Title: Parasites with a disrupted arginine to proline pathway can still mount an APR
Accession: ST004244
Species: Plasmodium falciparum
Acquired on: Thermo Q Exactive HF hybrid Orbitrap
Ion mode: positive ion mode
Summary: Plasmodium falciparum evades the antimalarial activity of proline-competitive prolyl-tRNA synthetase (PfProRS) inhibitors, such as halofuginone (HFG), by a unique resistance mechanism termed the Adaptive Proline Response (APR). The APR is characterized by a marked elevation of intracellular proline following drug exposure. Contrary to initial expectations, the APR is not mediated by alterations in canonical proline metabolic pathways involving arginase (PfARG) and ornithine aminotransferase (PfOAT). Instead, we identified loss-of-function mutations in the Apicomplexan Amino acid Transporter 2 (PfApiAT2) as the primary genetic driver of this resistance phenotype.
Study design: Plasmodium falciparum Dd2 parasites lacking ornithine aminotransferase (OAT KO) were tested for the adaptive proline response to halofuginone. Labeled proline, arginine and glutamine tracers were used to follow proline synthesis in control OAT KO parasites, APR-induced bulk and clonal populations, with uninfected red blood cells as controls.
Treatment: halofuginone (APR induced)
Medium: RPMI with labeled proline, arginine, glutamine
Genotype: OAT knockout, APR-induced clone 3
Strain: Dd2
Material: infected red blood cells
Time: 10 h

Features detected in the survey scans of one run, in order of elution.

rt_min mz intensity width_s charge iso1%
5.32 165.114 4.7e5 17 - -
5.34 279.093 1.2e6 89 1 20
5.34 269.976 4.4e5 12 - -
5.35 158.027 1.9e6 6 - -
5.37 137.046 1.3e6 3 - -
5.38 250.988 1.4e6 9 - -
5.39 195.088 9.7e5 8 - -
5.41 100.076 3.0e6 4 - -
5.42 147.040 7.4e5 2 - -
5.42 113.035 4.9e5 2 - -
5.44 100.076 3.0e6 3 - -
5.44 158.027 1.9e6 2 - -
5.45 195.088 1.1e6 5 - -
5.47 250.988 1.8e6 3 - -
5.47 265.003 4.5e5 17 - -
5.47 80.948 4.3e5 17 - -
5.47 197.173 4.1e5 41 - -
5.48 152.057 9.3e5 4 - -
5.48 118.065 7.9e5 18 - -
5.49 196.170 3.1e6 14 - -
5.50 158.027 2.0e6 2 1 7
5.50 284.099 1.1e6 5 - -
5.50 172.133 1.0e6 19 - -
5.50 296.045 6.3e5 7 1 5
5.51 74.096 1.5e6 24 - -
5.51 141.000 7.1e5 19 - -
5.52 100.076 3.2e6 3 - -
5.52 195.088 1.0e6 3 - -
5.54 776.558 1.7e6 3 1 50
5.54 774.541 7.9e5 3 1 45
5.56 780.589 2.4e6 3 - -
5.56 141.000 6.5e5 1 - -
5.56 102.128 4.7e5 1 - -
5.56 100.076 2.9e6 3 - -
5.57 124.087 3.3e6 2 - -
5.57 778.573 2.2e6 4 1 49
5.57 781.592 1.2e6 3 1 25
5.57 102.128 4.7e5 2 - -
5.58 204.087 4.5e5 1 1 12
5.58 124.087 3.4e6 4 - -
5.58 750.542 2.9e6 4 1 48
5.58 118.065 7.3e5 2 - -
5.59 196.170 2.8e6 4 - -
5.59 748.526 9.2e5 3 1 51
5.60 724.527 3.0e6 3 1 45
5.60 195.088 8.1e5 4 - -
5.60 344.227 7.9e5 6 - -
5.60 793.556 7.6e5 3 - -
5.60 790.537 7.4e5 3 1 50
5.60 153.054 5.1e5 4 1 6
5.61 118.065 7.1e5 2 - -
5.61 100.076 2.8e6 1 - -
5.61 792.553 1.4e6 3 - -
5.62 764.521 3.2e6 3 1 48
5.62 196.170 2.9e6 1 - -
5.62 794.568 1.7e6 3 1 51
5.62 174.039 4.5e5 3 1 7
5.62 102.128 4.4e5 5 - -
5.63 100.076 2.7e6 2 - -
5.63 195.088 7.4e5 2 - -
5.63 742.528 6.7e5 2 - -
5.63 754.573 5.4e5 3 - -
5.64 196.170 2.8e6 3 - -
5.65 738.506 3.5e6 3 1 47
5.65 118.065 6.9e5 2 - -
5.65 726.543 4.2e5 3 1 39
5.65 770.569 5.2e5 2 1 52
5.66 141.000 6.1e5 3 - -
5.67 100.076 2.5e6 2 - -
5.67 74.096 9.5e5 2 - -
5.67 702.542 5.7e5 3 1 44
5.67 136.062 1.7e6 4 1 5
5.67 118.065 6.8e5 1 - -
5.69 158.027 1.5e6 3 - -
5.69 195.088 6.2e5 1 - -
5.70 732.553 9.2e5 4 1 45
5.71 100.076 2.7e6 4 - -
5.71 118.065 6.6e5 1 - -
5.71 730.538 5.1e5 4 1 48
5.72 79.836 5.6e5 3 - -
5.73 704.522 1.4e6 4 1 35
5.75 158.027 1.7e6 1 - -
5.75 118.065 6.9e5 15 - -
5.76 368.425 2.6e6 4 1 27
5.76 692.523 1.2e6 3 1 44
5.76 688.490 1.0e6 3 1 41
5.76 686.475 4.3e5 3 1 47
5.77 195.088 7.9e5 2 - -
5.77 186.222 4.1e5 5 - -
5.77 196.170 2.9e6 4 - -
5.77 339.289 9.9e5 3 1 21
5.78 662.475 5.2e5 3 - -
5.80 196.170 3.1e6 2 - -
5.80 124.087 2.9e6 5 - -
5.80 789.546 9.6e5 4 - -
5.80 158.027 1.7e6 3 - -
5.80 216.085 1.0e6 6 - -
5.80 141.000 6.3e5 9 - -
5.81 358.367 2.5e6 4 1 23
5.81 788.542 2.0e6 4 - -
5.81 790.559 1.4e6 5 1 37
5.81 786.527 7.7e5 4 1 41
5.81 340.393 4.6e5 6 1 25
5.82 158.027 1.8e6 2 - -
5.84 196.170 3.0e6 2 - -
5.84 732.553 1.0e6 3 1 37
5.84 762.527 7.1e5 5 1 43
5.84 258.279 5.4e5 7 - -
5.84 242.284 4.4e5 4 1 21
5.86 100.076 2.9e6 2 - -
5.86 244.263 8.7e5 4 1 14
5.86 330.336 5.7e5 5 1 21
5.87 158.027 1.7e6 3 - -
5.87 216.085 1.0e6 11 - -
5.87 141.000 5.9e5 2 - -
5.88 172.133 8.6e5 37 - -
5.88 388.254 6.9e5 5 1 18
5.89 196.170 3.2e6 6 1 14
5.89 100.076 3.1e6 4 - -
5.89 302.305 1.0e6 6 1 23
5.89 195.088 9.2e5 10 - -
5.89 304.284 4.8e5 17 1 21
5.90 158.027 1.5e6 4 - -
5.91 141.000 5.7e5 2 - -
5.92 74.096 1.4e6 15 - -
5.92 312.362 7.5e5 7 1 24
5.92 330.300 7.1e5 7 1 21
5.93 102.128 5.2e5 13 - -
5.93 186.222 4.5e5 10 - -
5.93 182.985 9.6e5 4 1 8
5.93 172.956 5.2e5 3 1 5
5.94 202.217 5.5e5 2 - -
5.95 130.159 2.2e6 1 - -
5.95 141.000 6.3e5 4 - -
5.96 290.296 4.3e5 4 - -
5.96 100.076 3.4e6 6 - -
5.96 124.087 2.6e6 6 - -
5.96 141.959 9.1e5 2 1 4
5.96 634.407 7.1e5 3 1 33
5.96 636.423 4.2e5 3 1 34
5.97 195.088 8.9e5 2 - -
5.97 231.170 6.8e5 5 1 12
5.97 202.217 8.2e5 7 1 13
5.97 272.294 4.4e5 5 1 20
5.98 196.170 3.4e6 2 1 14
5.98 284.331 8.6e5 7 1 20
5.98 230.248 8.4e5 7 1 14
5.98 182.190 5.0e5 4 1 15
6.00 196.170 3.3e6 33 - -
6.00 217.155 1.7e6 4 - -
6.00 608.392 1.5e6 4 1 37
6.01 74.096 1.5e6 3 - -
6.01 118.065 7.1e5 4 - -
6.02 295.287 4.3e5 2 1 17
6.03 158.027 1.7e6 4 - -
6.04 100.076 3.1e6 2 - -
6.04 244.263 1.4e6 6 - -
6.04 112.051 6.7e5 1 - -
6.06 317.324 1.1e6 5 1 9
6.06 100.076 3.3e6 3 - -
6.07 118.065 6.7e5 3 - -
6.07 187.144 4.9e5 3 - -
6.07 195.088 9.7e5 7 - -
6.07 746.569 4.2e5 4 1 35
6.08 112.051 2.8e6 2 - -
6.08 266.074 2.4e6 5 - -
6.08 558.319 2.1e6 3 1 31
6.08 141.000 6.7e5 6 - -
6.09 203.139 2.1e6 2 - -
6.10 118.065 6.2e5 3 - -
6.10 554.287 5.7e5 4 1 31
6.10 158.027 1.7e6 3 1 8
6.11 556.303 1.1e6 4 1 34
6.11 112.051 3.4e6 3 1 4
6.11 244.093 2.6e6 5 1 10
6.11 203.139 2.4e6 1 1 10
6.11 487.178 1.4e6 4 1 17
6.11 100.076 3.2e6 1 - -
6.12 124.087 2.3e6 7 - -
6.12 197.173 5.3e5 9 - -
6.12 552.270 4.1e5 4 1 25
6.12 187.144 9.4e5 4 1 12
6.13 100.076 3.1e6 1 - -
6.13 508.303 1.0e6 3 1 27
6.13 197.173 4.8e5 4 - -
6.13 432.280 4.7e5 4 1 23
6.14 187.144 6.7e5 2 - -
6.14 141.000 5.4e5 1 - -
6.15 187.225 2.8e6 1 - -
6.15 118.065 6.2e5 1 - -
6.15 203.139 2.2e6 3 - -
6.15 141.000 5.0e5 1 - -
6.16 195.088 9.5e5 7 - -
6.17 130.159 3.2e6 2 - -
6.17 187.225 2.7e6 2 - -
6.18 112.051 2.5e6 1 - -
6.18 100.076 3.2e6 2 - -
6.19 158.027 1.7e6 2 - -
6.19 74.096 1.4e6 3 - -
6.19 118.065 6.3e5 2 - -
